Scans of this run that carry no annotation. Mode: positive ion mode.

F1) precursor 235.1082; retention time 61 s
- 86.0941 9
- 110.0691 8
- 114.0425 12
- 120.0807 100
- 144.0822 15
- 160.0761 9
- 162.0925 11
- 189.1012 13
- 207.1132 22
- 235.1099 50

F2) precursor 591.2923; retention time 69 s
- 110.0708 34
- 129.1006 12
- 178.1344 19
- 223.1543 25
- 235.0916 7
- 239.1476 9
- 244.1266 9
- 251.1498 10
- 332.1444 41
- 591.2925 100

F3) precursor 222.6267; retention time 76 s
- 84.0439 69
- 86.0981 38
- 101.0727 16
- 115.0860 21
- 120.0822 16
- 130.0497 100
- 149.0059 13
- 173.1257 38
- 194.1196 12
- 201.1159 18

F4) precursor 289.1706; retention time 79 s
- 84.0800 100
- 129.1021 57
- 136.0757 55
- 142.1225 78
- 165.0565 27
- 181.1350 23
- 182.0823 39
- 183.1470 26
- 279.1328 27
- 281.1975 20

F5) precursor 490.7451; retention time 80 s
- 110.0705 12
- 116.0697 15
- 129.1017 9
- 244.1292 7
- 245.1280 4
- 261.1250 6
- 341.1819 5
- 360.6868 100
- 361.1890 45
- 361.6898 7

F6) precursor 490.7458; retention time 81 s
- 84.0806 3
- 110.0707 12
- 116.0697 15
- 129.1025 10
- 244.1298 6
- 261.1239 6
- 360.6876 100
- 361.1889 45
- 361.6897 10
- 488.2558 4

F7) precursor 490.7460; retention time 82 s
- 110.0704 8
- 116.0699 11
- 129.1024 9
- 244.1299 4
- 245.1300 4
- 261.1247 5
- 360.6875 100
- 361.1883 41
- 361.6903 8
- 488.2522 4

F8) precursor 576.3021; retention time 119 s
- 110.0709 16
- 217.1208 26
- 245.1297 18
- 266.1250 18
- 314.1713 100
- 315.1733 15
- 331.1619 14
- 419.7214 24
- 428.2138 16
- 576.3007 54

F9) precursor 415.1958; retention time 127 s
- 91.0540 7
- 119.0470 7
- 136.0756 100
- 137.0786 9
- 213.1216 8
- 227.1134 26
- 239.1022 13
- 244.1388 13
- 379.2091 6
- 407.2052 12

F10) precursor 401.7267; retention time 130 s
- 84.0803 41
- 129.1022 19
- 130.0497 13
- 136.0750 21
- 147.0760 31
- 227.1030 15
- 244.1293 100
- 245.1324 9
- 299.2078 25
- 396.2607 11

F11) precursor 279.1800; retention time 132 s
- 84.0782 20
- 86.0938 21
- 116.0672 100
- 117.0706 4
- 129.0989 40
- 185.1605 4
- 208.1529 5
- 212.1338 6
- 230.1445 28
- 256.1604 9

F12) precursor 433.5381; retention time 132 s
- 84.0426 17
- 86.0939 21
- 101.0676 16
- 110.0687 32
- 217.1131 46
- 221.0983 24
- 285.0948 16
- 314.1647 20
- 388.1591 100
- 388.6606 50

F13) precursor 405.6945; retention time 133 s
- 91.0501 7
- 119.0433 8
- 129.0966 15
- 136.0699 100
- 137.0723 10
- 147.0383 11
- 147.0706 12
- 181.0902 14
- 244.1197 47
- 245.1214 8

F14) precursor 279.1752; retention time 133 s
- 84.0409 7
- 84.0768 34
- 86.0925 27
- 116.0652 100
- 117.0696 6
- 120.0753 10
- 129.0967 68
- 183.1389 5
- 230.1404 24
- 256.1545 9

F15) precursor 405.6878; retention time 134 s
- 119.0421 7
- 120.0733 9
- 129.0941 13
- 130.0417 7
- 136.0676 100
- 137.0705 8
- 147.0356 11
- 147.0685 12
- 181.0867 13
- 244.1155 43

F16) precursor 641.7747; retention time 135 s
- 110.0627 19
- 166.0485 15
- 217.1024 45
- 235.1022 20
- 269.0870 43
- 314.1483 100
- 315.1501 18
- 397.1362 27
- 485.2033 21
- 641.7745 79

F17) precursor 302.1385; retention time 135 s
- 84.0380 61
- 130.0400 55
- 136.0657 84
- 147.0646 25
- 169.1219 38
- 197.1140 100
- 227.0865 34
- 233.1116 35
- 244.1109 75
- 261.1034 33

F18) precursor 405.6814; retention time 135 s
- 84.0743 17
- 86.0892 24
- 91.0467 13
- 120.0715 32
- 129.0927 20
- 136.0653 100
- 147.0334 13
- 147.0653 12
- 233.1468 25
- 244.1109 37

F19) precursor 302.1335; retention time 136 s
- 84.0363 58
- 86.0881 25
- 130.0383 72
- 136.0633 83
- 169.1187 38
- 197.1108 100
- 227.0801 35
- 233.1086 34
- 244.1081 78
- 261.0997 29

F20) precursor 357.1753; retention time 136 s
- 84.0351 54
- 84.0712 36
- 86.0869 100
- 102.0439 30
- 129.0880 87
- 130.0353 29
- 148.0446 87
- 213.1244 23
- 226.0946 91
- 339.1667 36

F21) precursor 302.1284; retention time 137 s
- 84.0353 26
- 84.0719 21
- 86.0869 100
- 127.1099 19
- 130.0358 23
- 136.0600 33
- 183.0934 27
- 187.0873 19
- 197.1091 39
- 244.1021 36

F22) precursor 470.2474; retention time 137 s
- 86.0867 23
- 130.0352 11
- 147.0606 25
- 169.1156 14
- 183.1295 29
- 211.1217 26
- 302.1387 20
- 339.2023 15
- 357.1748 42
- 470.2473 100

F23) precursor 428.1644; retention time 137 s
- 84.0336 24
- 86.0855 28
- 101.0580 20
- 110.0574 76
- 155.0733 20
- 217.0923 41
- 269.0728 48
- 314.1329 20
- 380.1243 100
- 397.1172 20

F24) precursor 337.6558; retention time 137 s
- 84.0703 52
- 86.0858 12
- 110.0574 13
- 116.0561 100
- 120.0649 24
- 129.0860 29
- 136.0584 44
- 181.1117 13
- 233.0981 10
- 299.1702 34

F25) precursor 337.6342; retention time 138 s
- 130.0319 18
- 136.0565 14
- 143.0977 76
- 147.0557 20
- 171.0892 16
- 227.0712 12
- 233.0957 21
- 244.0952 100
- 245.0988 9
- 261.0865 15

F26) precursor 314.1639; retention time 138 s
- 86.0843 21
- 112.0958 29
- 129.0829 22
- 139.1031 76
- 155.0960 33
- 167.0945 52
- 169.1098 20
- 195.0852 65
- 197.1005 36
- 201.0956 100

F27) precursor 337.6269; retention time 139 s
- 130.0292 15
- 136.0541 11
- 143.0953 74
- 147.0531 21
- 171.0862 18
- 227.0670 12
- 233.0923 20
- 244.0913 100
- 245.0940 9
- 261.0833 15

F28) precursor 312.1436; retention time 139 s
- 84.0681 11
- 86.0826 13
- 122.0765 17
- 129.0818 18
- 139.1013 100
- 167.0918 80
- 195.0821 99
- 196.0844 11
- 201.0919 22
- 284.1544 13

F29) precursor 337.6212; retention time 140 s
- 130.0271 16
- 136.0523 11
- 143.0928 69
- 147.0512 22
- 171.0836 17
- 227.0637 12
- 233.0882 19
- 244.0873 100
- 245.0894 9
- 261.0787 14

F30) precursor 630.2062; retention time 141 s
- 120.0577 6
- 129.0775 18
- 130.0247 6
- 147.0484 15
- 240.0896 7
- 244.0832 56
- 245.0856 7
- 369.1215 5
- 391.1248 6
- 630.2067 100

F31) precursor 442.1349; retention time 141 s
- 84.0281 75
- 86.0801 71
- 102.0353 46
- 110.0502 100
- 116.0485 69
- 129.0768 48
- 203.0648 77
- 217.0406 26
- 235.0753 25
- 245.0308 33

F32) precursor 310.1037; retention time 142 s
- 84.0630 14
- 104.0312 76
- 120.0555 14
- 129.0750 9
- 130.0590 9
- 147.0820 16
- 217.0888 15
- 244.1158 100
- 245.0799 11
- 245.1018 10

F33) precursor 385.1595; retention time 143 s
- 86.0771 11
- 127.0580 17
- 155.0471 14
- 215.0915 100
- 216.0944 8
- 268.1068 4
- 272.1002 34
- 273.1026 4
- 339.1631 3
- 385.1597 11

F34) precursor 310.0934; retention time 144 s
- 84.0611 15
- 104.0280 70
- 116.0430 9
- 120.0513 14
- 129.0717 11
- 147.0777 16
- 217.0809 14
- 244.1075 100
- 245.0736 12
- 245.1063 10

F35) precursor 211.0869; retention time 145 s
- 86.0725 8
- 98.0338 4
- 114.0601 4
- 138.0892 4
- 154.0315 12
- 155.0368 2
- 155.1126 2
- 183.0991 10
- 195.0379 1
- 211.0872 100

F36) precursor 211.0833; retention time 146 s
- 86.0715 10
- 98.0309 4
- 114.0578 2
- 138.0891 3
- 154.0288 7
- 155.1093 2
- 183.0968 10
- 184.0992 1
- 195.0347 2
- 211.0836 100

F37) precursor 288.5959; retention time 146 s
- 86.0716 28
- 110.0393 100
- 111.0414 5
- 116.0368 76
- 138.0260 5
- 178.0826 23
- 183.0978 4
- 223.0912 39
- 251.0784 46
- 252.0813 5

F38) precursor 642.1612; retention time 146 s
- 115.0531 9
- 198.0671 8
- 226.0541 23
- 244.0599 15
- 355.0614 12
- 472.1056 100
- 473.1077 23
- 525.1182 11
- 640.1830 10
- 642.1632 16

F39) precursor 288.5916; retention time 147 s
- 86.0699 27
- 110.0376 100
- 111.0402 5
- 116.0348 82
- 117.0383 4
- 178.0803 22
- 223.0876 41
- 224.0902 4
- 251.0743 48
- 252.0773 6

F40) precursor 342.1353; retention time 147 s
- 86.0700 16
- 183.0929 8
- 211.0807 10
- 229.0853 100
- 230.0882 10
- 342.1349 21

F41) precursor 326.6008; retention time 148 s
- 86.0688 37
- 130.0079 16
- 147.0289 25
- 169.0792 24
- 185.1059 47
- 197.0653 15
- 213.0913 18
- 227.0302 15
- 244.0512 100
- 310.1139 17

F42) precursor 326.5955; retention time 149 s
- 86.0671 37
- 130.0057 17
- 147.0267 23
- 169.0763 22
- 185.1031 42
- 197.0622 15
- 213.0879 19
- 227.0265 14
- 244.0472 100
- 310.1092 13

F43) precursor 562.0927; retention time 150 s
- 104.0160 12
- 130.0402 10
- 175.0457 7
- 185.0266 11
- 203.0312 7
- 229.0740 100
- 230.0762 11
- 316.0212 9
- 360.0687 14
- 562.0927 3

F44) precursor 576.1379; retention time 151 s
- 110.0303 52
- 178.0681 39
- 183.0816 33
- 211.0664 36
- 223.0730 52
- 229.0697 14
- 251.0577 61
- 326.0873 69
- 461.1174 27
- 576.1381 100

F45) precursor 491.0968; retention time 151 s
- 136.0228 18
- 229.0665 100
- 230.0689 13
- 235.0536 12
- 263.0379 6
- 344.0491 4

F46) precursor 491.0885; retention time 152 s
- 120.0323 5
- 136.0207 24
- 217.0460 3
- 229.0630 100
- 230.0651 11
- 235.0499 11
- 245.0301 9
- 263.0333 6
- 344.0436 6

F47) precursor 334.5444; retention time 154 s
- 86.0602 51
- 116.0215 11
- 120.0303 15
- 156.0356 10
- 167.0120 12
- 184.0306 15
- 201.0391 100
- 202.0424 12
- 212.0135 51
- 229.0589 60

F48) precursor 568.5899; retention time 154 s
- 86.0596 8
- 115.0361 6
- 129.0456 9
- 198.0385 9
- 212.9943 10
- 226.0202 19
- 230.0141 100
- 231.0134 11
- 339.0557 9
- 468.0435 7

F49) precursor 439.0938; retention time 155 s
- 86.0573 36
- 116.0179 20
- 183.0667 53
- 211.0491 100
- 212.0515 10
- 229.0516 40
- 324.0822 57
- 325.0862 10
- 326.0607 37
- 439.0937 74

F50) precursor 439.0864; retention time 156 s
- 86.0559 30
- 116.0161 16
- 183.0636 43
- 211.0455 100
- 212.0479 11
- 229.0477 36
- 324.0771 52
- 325.0800 9
- 326.0555 32
- 439.0867 65

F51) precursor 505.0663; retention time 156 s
- 86.0557 6
- 136.0120 18
- 229.0476 100
- 230.0500 12
- 249.0436 11
- 277.0249 4

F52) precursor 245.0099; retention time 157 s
- 98.0124 11
- 103.0029 2
- 120.0224 52
- 121.0243 4
- 152.9910 4
- 153.9986 31
- 154.9997 2
- 172.0287 4
- 217.0281 7
- 245.0101 100

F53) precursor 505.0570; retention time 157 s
- 86.0545 9
- 136.0097 22
- 212.9857 3
- 226.0098 7
- 229.0440 100
- 230.0025 28
- 230.0470 10
- 231.0045 3
- 249.0395 11
- 277.0197 3

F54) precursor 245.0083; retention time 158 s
- 98.0115 13
- 120.0214 69
- 121.0235 6
- 137.0053 6
- 152.9900 8
- 153.9984 42
- 172.0273 7
- 197.0297 3
- 217.0269 17
- 245.0078 100

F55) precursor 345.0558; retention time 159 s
- 86.0547 26
- 110.0183 100
- 116.0146 29
- 165.9804 7
- 178.0479 31
- 223.0489 49
- 224.0520 6
- 229.0450 61
- 251.0302 68
- 252.0307 8

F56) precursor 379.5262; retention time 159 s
- 102.0059 50
- 118.0296 100
- 120.0229 42
- 143.0487 59
- 171.0307 49
- 217.0293 79
- 226.9942 54
- 245.0108 77
- 268.0373 52
- 344.0172 73

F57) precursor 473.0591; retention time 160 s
- 86.0568 3
- 120.0255 6
- 183.0651 3
- 217.0344 19
- 229.0497 100
- 230.0528 12
- 245.0160 12
- 376.0495 8
- 473.0589 8

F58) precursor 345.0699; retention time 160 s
- 86.0582 24
- 110.0229 100
- 116.0189 42
- 165.9885 13
- 178.0555 34
- 217.0573 10
- 223.0577 53
- 229.0544 59
- 251.0389 90
- 252.0436 16

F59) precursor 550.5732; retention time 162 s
- 136.0212 25
- 155.0198 17
- 213.0021 9
- 217.0473 13
- 230.0221 100
- 231.0256 10
- 235.0509 17
- 263.0343 9
- 337.0889 12
- 365.0742 18

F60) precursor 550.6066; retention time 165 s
- 136.0298 32
- 155.0291 22
- 183.0870 10
- 217.0604 14
- 230.0360 100
- 231.0358 12
- 235.0663 16
- 245.0458 11
- 337.1111 13
- 365.0959 18

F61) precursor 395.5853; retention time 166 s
- 86.0680 48
- 116.0333 52
- 120.0425 50
- 136.0328 100
- 203.0152 32
- 217.0317 41
- 229.0264 54
- 229.0826 85
- 233.0564 33
- 261.0441 35

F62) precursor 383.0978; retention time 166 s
- 86.0686 27
- 110.0343 16
- 116.0339 100
- 119.0235 15
- 134.0260 24
- 136.0438 16
- 215.0722 16
- 255.0798 36
- 275.0659 13
- 299.0542 31

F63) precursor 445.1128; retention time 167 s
- 120.0453 15
- 136.0351 100
- 155.0349 18
- 217.0696 26
- 229.0868 55
- 235.0742 50
- 245.0553 20
- 263.0620 18
- 383.1153 53
- 399.0853 24

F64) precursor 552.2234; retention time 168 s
- 86.0724 18
- 183.0984 29
- 211.0861 35
- 229.0912 100
- 230.0499 17
- 230.0928 10
- 324.1387 32
- 342.1435 13
- 439.1711 11
- 552.2231 90

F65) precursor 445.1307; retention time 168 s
- 136.0406 100
- 155.0416 18
- 217.0779 25
- 229.0961 65
- 235.0841 65
- 245.0658 20
- 263.0720 17
- 286.1040 15
- 383.1314 57
- 399.1008 37

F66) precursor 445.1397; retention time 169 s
- 120.0531 12
- 136.0432 100
- 155.0454 16
- 217.0826 21
- 229.1010 60
- 235.0888 53
- 245.0696 18
- 263.0771 19
- 383.1383 53
- 399.1081 28

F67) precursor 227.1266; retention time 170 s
- 80.0328 3
- 86.0772 42
- 98.0749 3
- 114.0665 9
- 154.1239 10
- 155.1315 4
- 181.0591 4
- 182.1138 21
- 199.1369 7
- 227.1257 100

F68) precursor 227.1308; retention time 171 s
- 86.0790 59
- 87.0811 4
- 114.0691 13
- 153.0887 3
- 154.1281 18
- 182.0964 3
- 182.1199 11
- 183.1202 3
- 199.1411 17
- 227.1320 100

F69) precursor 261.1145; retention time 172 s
- 86.0803 26
- 105.0503 9
- 114.0706 7
- 120.0585 100
- 121.0618 6
- 188.1081 14
- 216.1003 13
- 233.1230 18
- 234.1327 4
- 261.1156 73

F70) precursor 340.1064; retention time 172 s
- 86.0795 5
- 107.0287 12
- 116.0483 12
- 168.0227 19
- 212.0802 15
- 219.0651 6
- 233.0749 6
- 234.0827 87
- 235.0881 9
- 340.1060 100

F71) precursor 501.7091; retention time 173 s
- 86.0827 52
- 136.0540 66
- 185.1359 60
- 213.1272 45
- 217.0995 25
- 229.1190 100
- 245.0912 24
- 286.1314 24
- 383.1699 50
- 399.1398 28

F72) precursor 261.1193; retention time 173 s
- 86.0831 21
- 91.0389 10
- 120.0621 96
- 121.0606 12
- 136.0523 10
- 188.1153 32
- 216.0746 5
- 216.1010 11
- 233.1286 28
- 261.1198 100

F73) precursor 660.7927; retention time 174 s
- 120.0639 16
- 169.1108 40
- 197.1014 42
- 199.0814 19
- 227.0723 29
- 296.1572 29
- 344.1361 100
- 345.1379 19
- 395.2122 22
- 583.2474 15

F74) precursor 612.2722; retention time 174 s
- 171.1271 18
- 174.0430 100
- 199.1169 31
- 217.1044 18
- 227.0719 18
- 245.0834 37
- 259.1205 26
- 287.1127 61
- 344.1353 30
- 583.2461 20

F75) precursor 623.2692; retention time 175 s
- 120.0662 8
- 167.0636 10
- 212.0792 20
- 229.1284 100
- 230.1304 13
- 281.1172 20
- 309.1105 16
- 395.1486 20
- 440.2020 15
- 606.2449 24

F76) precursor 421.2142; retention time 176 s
- 136.0888 3
- 151.1114 65
- 152.1142 4
- 179.1052 13
- 207.0982 100
- 208.1007 10
- 215.1237 71
- 216.1271 8

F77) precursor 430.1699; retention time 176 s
- 174.0460 28
- 180.0865 5
- 202.0362 8
- 229.1372 100
- 230.1402 13
- 271.0891 4
- 298.1532 3
- 299.0859 24
- 299.1509 4
- 327.1442 5

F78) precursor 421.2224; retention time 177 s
- 116.0633 4
- 151.1147 64
- 152.1166 7
- 169.1219 3
- 179.1072 10
- 207.1021 100
- 208.1076 7
- 215.1276 77
- 216.1290 8
- 229.1421 3

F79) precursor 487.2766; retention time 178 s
- 105.0662 14
- 132.0759 44
- 188.1369 67
- 215.1317 100
- 229.1294 16
- 245.1569 18
- 273.1519 49
- 374.1940 42
- 375.1965 13
- 487.2768 46

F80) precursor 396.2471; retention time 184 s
- 116.0742 17
- 126.0924 20
- 154.0864 18
- 156.0790 14
- 185.1103 33
- 195.0939 14
- 212.1190 100
- 223.1464 24
- 229.1560 46
- 353.1978 44

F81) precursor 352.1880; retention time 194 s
- 84.0449 4
- 86.0927 4
- 123.0538 11
- 179.1188 66
- 180.1208 4
- 194.1203 4
- 207.1157 7
- 235.1084 100
- 236.1101 10
- 352.1855 47

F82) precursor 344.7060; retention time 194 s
- 110.0701 12
- 147.0752 20
- 153.1058 20
- 193.1740 27
- 221.1668 35
- 222.1698 10
- 227.1077 19
- 234.1485 17
- 244.1220 11
- 249.1615 100

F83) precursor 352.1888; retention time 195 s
- 122.0943 6
- 123.0551 7
- 179.1189 48
- 180.1225 8
- 194.1207 13
- 235.1089 100
- 236.1146 14
- 237.1172 6
- 307.1958 4
- 352.1894 68

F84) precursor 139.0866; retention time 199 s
- 90.9474 5
- 96.0624 8
- 111.0573 12
- 121.0770 28
- 139.0881 100

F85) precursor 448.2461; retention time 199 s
- 86.0965 22
- 120.0814 100
- 121.0803 12
- 156.0984 11
- 168.0797 10
- 206.1249 10
- 215.0837 10
- 216.1015 23
- 265.1560 19
- 420.1922 23

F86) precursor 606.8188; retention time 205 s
- 136.0759 45
- 155.0817 11
- 230.1148 100
- 245.1325 10
- 337.2249 13
- 344.1815 44
- 365.2173 18
- 555.3263 9
- 583.3219 17
- 594.3250 28

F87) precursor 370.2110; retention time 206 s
- 86.0963 18
- 178.0617 44
- 183.1502 22
- 206.0573 46
- 211.1457 12
- 229.1553 73
- 273.1366 100
- 274.1328 14
- 301.1306 84
- 302.1326 15

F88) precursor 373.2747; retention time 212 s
- 116.0682 24
- 147.1118 19
- 159.1182 32
- 189.0890 19
- 209.1315 17
- 244.1643 28
- 245.1499 17
- 355.2626 100
- 356.2661 17
- 373.2742 20

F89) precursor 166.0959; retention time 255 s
- 84.0441 27
- 84.9591 31
- 102.9697 20
- 109.0759 16
- 120.0764 28
- 124.0874 39
- 139.0117 13
- 161.0742 16
- 164.0746 13
- 166.0991 100

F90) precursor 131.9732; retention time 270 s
- 81.0321 10
- 86.0974 17
- 88.0035 21
- 89.0040 14
- 97.0089 100
- 98.0008 20
- 107.0217 17
- 110.0176 25
- 111.0199 12
- 115.9672 25

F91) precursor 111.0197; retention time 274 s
- 87.0038 68
- 88.0024 39
- 88.0236 14
- 89.9994 9
- 96.0105 15
- 97.0087 100
- 97.0292 7
- 97.9917 7
- 105.0121 15
- 106.0140 65

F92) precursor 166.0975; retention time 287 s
- 84.9396 14
- 84.9606 42
- 120.0807 18
- 124.0850 100
- 125.9859 19
- 140.0832 13
- 143.9954 25
- 147.0896 27
- 149.0587 12
- 166.0992 60

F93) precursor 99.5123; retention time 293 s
- 87.0040 19
- 88.0252 11
- 95.9783 12
- 96.0026 9
- 97.0087 100

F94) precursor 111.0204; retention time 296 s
- 87.0027 16
- 88.0044 38
- 88.9957 6
- 89.9495 9
- 96.0081 10
- 97.0091 100
- 98.0033 17
- 99.0127 7
- 106.0131 57
- 107.0028 7

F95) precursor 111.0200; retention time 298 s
- 74.9380 6
- 78.0007 7
- 87.0031 17
- 88.0045 22
- 96.0073 26
- 97.0080 100
- 98.0096 23
- 98.0297 7
- 99.0119 8
- 106.0145 79

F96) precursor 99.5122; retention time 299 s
- 84.9445 9
- 86.9969 10
- 87.9501 8
- 88.0229 36
- 89.0012 14
- 96.0043 10
- 97.0099 100

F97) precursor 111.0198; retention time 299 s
- 87.0042 31
- 88.0051 12
- 88.0290 6
- 96.0055 12
- 97.0089 100
- 98.0056 6
- 100.0151 7
- 106.0127 65
- 107.0110 14
- 109.0207 10

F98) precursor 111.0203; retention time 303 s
- 82.0668 5
- 87.0033 11
- 87.0459 7
- 88.0060 37
- 96.0054 4
- 97.0092 100
- 98.0068 26
- 99.0023 6
- 106.0150 61
- 109.0152 13

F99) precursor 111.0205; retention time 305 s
- 87.0030 6
- 88.0019 26
- 89.0031 13
- 97.0093 100
- 98.0048 13
- 99.0086 6
- 100.0126 6
- 106.0144 74
- 106.0375 9
- 109.0183 11

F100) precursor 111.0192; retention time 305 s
- 88.0044 20
- 89.0015 4
- 96.0103 11
- 97.0094 100
- 98.0072 9
- 99.0124 4
- 100.0143 5
- 106.0139 54
- 106.0430 4
- 107.0133 13

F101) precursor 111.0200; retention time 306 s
- 88.0030 46
- 88.0265 11
- 89.0030 20
- 96.0119 13
- 97.0094 100
- 98.0079 16
- 101.9454 5
- 106.0128 51
- 107.0142 13
- 109.0192 28

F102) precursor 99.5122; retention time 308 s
- 87.0026 42
- 88.0034 31
- 97.0088 100
- 97.0289 34

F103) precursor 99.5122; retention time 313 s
- 87.0078 27
- 88.0028 27
- 92.9509 12
- 97.0090 100
- 97.0285 35

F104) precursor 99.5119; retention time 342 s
- 74.9343 4
- 76.9374 5
- 78.9971 8
- 80.9726 10
- 87.0062 10
- 88.0017 17
- 94.9325 9
- 97.0098 100
- 97.0961 7
- 98.0067 9

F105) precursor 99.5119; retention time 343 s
- 74.9375 13
- 88.0044 69
- 88.0220 12
- 88.9991 19
- 92.9472 6
- 96.0085 11
- 97.0095 100
- 98.0107 5

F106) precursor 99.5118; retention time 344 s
- 78.9869 11
- 88.0053 32
- 88.0215 16
- 97.0073 100
- 98.0023 11

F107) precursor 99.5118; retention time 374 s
- 78.9937 7
- 88.0040 8
- 88.0225 14
- 97.0100 100
- 98.0066 11

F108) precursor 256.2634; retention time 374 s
- 135.1161 9
- 142.0605 13
- 155.0631 11
- 163.0259 11
- 173.1304 9
- 195.1237 11
- 215.0058 9
- 216.0638 10
- 235.9091 9
- 256.2598 100

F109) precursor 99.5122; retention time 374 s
- 74.9358 5
- 88.0026 20
- 89.0095 7
- 97.0105 100
- 98.0054 22

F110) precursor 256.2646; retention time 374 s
- 124.0782 12
- 138.0583 9
- 146.9847 12
- 177.1600 13
- 201.1474 15
- 210.8913 12
- 229.9049 14
- 251.9079 11
- 252.9837 21
- 256.2660 100

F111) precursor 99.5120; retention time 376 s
- 79.0200 12
- 87.9961 19
- 97.0106 100
- 98.0067 44

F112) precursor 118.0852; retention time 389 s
- 76.9340 19
- 78.9296 7
- 94.9430 8
- 110.0187 12
- 118.0844 100

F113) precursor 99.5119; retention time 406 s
- 88.0034 31
- 89.0052 7
- 89.9453 3
- 97.0097 100
- 98.0105 21

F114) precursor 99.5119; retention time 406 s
- 74.9369 4
- 88.0022 34
- 89.0008 6
- 96.0079 6
- 97.0088 100
- 97.0954 3
- 98.0105 13

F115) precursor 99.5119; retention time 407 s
- 88.0038 18
- 97.0102 100
- 97.9324 7

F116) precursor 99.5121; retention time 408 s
- 74.9383 6
- 78.9990 9
- 87.9942 7
- 88.0249 8
- 93.0004 7
- 97.0098 100
- 98.0042 29

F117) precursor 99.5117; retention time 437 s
- 74.9216 21
- 74.9415 17
- 88.0030 79
- 97.0085 100

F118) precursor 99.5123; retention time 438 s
- 80.0014 23
- 88.0012 31
- 97.0101 100
- 98.0083 13

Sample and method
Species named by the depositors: Escherichia coli
Acquired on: maXis 4G
Extract: solid-phase extraction, methanol eluate
Medium: tryptic soy broth
Material: culture supernatant
Data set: AMG Bloom Attack
